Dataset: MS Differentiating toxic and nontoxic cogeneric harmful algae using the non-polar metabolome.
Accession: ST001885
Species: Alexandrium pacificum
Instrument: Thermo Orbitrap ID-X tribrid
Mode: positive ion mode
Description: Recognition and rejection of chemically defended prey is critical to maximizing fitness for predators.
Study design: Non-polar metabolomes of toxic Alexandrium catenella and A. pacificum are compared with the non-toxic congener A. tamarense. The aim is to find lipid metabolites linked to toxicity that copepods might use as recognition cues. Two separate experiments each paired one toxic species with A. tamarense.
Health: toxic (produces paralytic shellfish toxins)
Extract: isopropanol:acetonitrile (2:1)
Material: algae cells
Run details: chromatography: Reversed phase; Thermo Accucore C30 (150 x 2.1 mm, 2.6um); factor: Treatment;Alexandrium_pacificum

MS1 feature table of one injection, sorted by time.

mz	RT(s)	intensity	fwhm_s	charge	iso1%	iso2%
173.448	437	1.0e6	10	-	-	-
920.828	437	1.0e6	5	1	44	-
946.749	437	7.5e5	6	1	64	-
730.614	437	7.2e5	4	-	-	-
1785.397	437	5.7e5	4	-	-	-
886.750	437	4.1e6	7	1	62	-
851.696	437	2.5e6	5	-	-	-
1534.153	437	2.4e6	4	1	102	61
862.749	437	1.9e6	4	1	69	-
774.661	437	1.5e6	7	1	53	-
870.755	437	1.3e6	4	1	53	-
890.781	437	1.1e6	4	1	41	-
816.687	437	9.8e5	9	1	66	40
1862.432	437	9.4e5	3	1	79	-
956.828	437	9.4e5	6	1	65	-
1812.416	437	8.4e5	3	-	-	-
932.828	437	7.5e5	4	1	77	-
1407.138	437	6.8e5	3	1	78	-
791.616	437	6.3e5	3	-	-	-
970.843	437	6.0e5	6	-	-	-
912.708	438	3.1e6	4	-	-	-
856.739	438	2.0e6	4	1	58	-
968.770	438	1.9e6	4	1	76	-
832.739	438	1.8e6	4	1	74	-
882.755	438	1.7e6	4	1	81	23
1096.852	438	1.7e6	4	1	79	-
1433.153	438	1.6e6	4	1	69	41
846.755	438	8.2e5	5	1	80	-
1146.942	438	7.1e5	4	1	46	-
1913.460	438	6.4e5	2	1	137	93
995.710	438	3.7e6	4	1	79	34
945.694	438	2.6e6	5	1	75	28
1018.786	438	2.1e6	2	1	92	37
737.608	438	1.4e6	4	1	56	-
974.817	438	1.4e6	3	-	-	-
1086.818	438	8.8e5	3	1	68	-
817.632	438	6.8e5	4	-	-	-
838.729	439	2.6e6	3	1	81	21
754.635	439	2.3e6	3	1	47	-
952.739	439	1.4e6	5	1	58	-
896.770	439	9.8e5	5	1	64	-
1046.729	439	8.5e5	3	-	-	-
624.572	439	8.0e5	2	-	-	-
980.828	439	6.5e5	6	1	64	-
1110.848	439	1.5e6	3	1	75	49
1124.864	439	1.1e6	3	1	91	-
962.781	439	9.7e5	4	1	57	-
1006.843	439	8.8e5	3	-	-	-
842.703	439	8.0e5	9	-	-	-
1045.726	439	7.1e5	4	-	-	-
1069.805	439	5.8e5	3	-	-	-
1100.864	439	5.6e5	4	-	-	-
1276.353	440	3.9e6	4	1	119	-
843.706	440	1.1e6	7	-	-	-
885.839	440	7.5e5	3	1	77	-
1303.364	440	6.7e5	3	1	118	103
1378.151	440	5.2e5	3	-	-	-
1022.729	440	5.2e5	2	-	-	-
892.740	440	1.9e6	3	1	71	33
838.750	440	1.5e6	4	1	62	-
1327.063	440	1.2e6	4	1	89	42
871.823	440	1.1e6	3	1	50	-
784.718	440	1.0e6	4	1	67	-
1012.796	440	7.1e5	4	1	92	-
869.663	441	3.3e6	7	1	64	19
1812.417	441	1.3e6	3	1	64	-
1505.153	441	1.1e6	3	1	84	-
1786.400	441	8.1e5	3	1	105	95
1811.413	441	6.7e5	3	-	-	-
1735.382	441	6.6e5	4	1	102	-
935.653	441	5.2e5	3	1	83	-
876.708	441	3.5e6	4	1	66	15
942.755	441	2.1e6	4	-	-	-
1762.401	441	2.0e6	3	-	-	-
972.765	441	1.2e6	3	1	61	-
1761.397	441	9.0e5	3	-	-	-
1766.353	441	6.7e5	3	1	101	-
1711.380	441	6.3e5	3	1	82	-
844.709	441	5.7e5	5	-	-	-
1685.365	441	5.4e5	5	1	79	-
943.758	442	2.5e6	5	-	-	-
800.677	442	1.5e6	7	1	58	15
908.792	443	6.0e5	4	1	74	-
793.632	443	2.6e6	3	1	63	19
816.708	443	2.2e6	4	1	70	14
1066.786	443	2.1e6	4	1	77	40
1561.216	443	6.7e5	3	1	98	54
1379.106	443	6.1e5	4	1	66	-
882.776	443	5.8e5	3	-	-	-
872.770	444	3.9e6	4	1	59	17
971.710	444	1.5e6	3	1	78	21
846.718	444	9.4e5	4	1	53	-
845.663	444	3.3e6	4	1	64	18
978.754	444	2.9e6	4	1	77	26
1405.122	444	1.5e6	6	1	91	60
1050.849	444	1.4e6	8	-	-	-
1661.365	444	6.6e5	4	1	113	-
1612.354	444	5.4e5	3	-	-	-
868.739	445	2.7e6	4	1	57	-
1036.833	445	2.1e6	8	1	92	-
